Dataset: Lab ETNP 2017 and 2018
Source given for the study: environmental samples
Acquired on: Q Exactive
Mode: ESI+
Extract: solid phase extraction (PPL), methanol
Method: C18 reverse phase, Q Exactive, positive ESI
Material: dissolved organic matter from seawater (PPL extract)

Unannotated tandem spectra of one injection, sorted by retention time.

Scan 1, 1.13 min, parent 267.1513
112.0758	100
267.1514	95
156.0828	27

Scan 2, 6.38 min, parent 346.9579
301.9001	100
346.9586	37
220.9845	21
222.9818	11
160.1132	5

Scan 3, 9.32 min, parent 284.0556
284.0559	100
175.0280	5
150.0769	4
109.1013	4
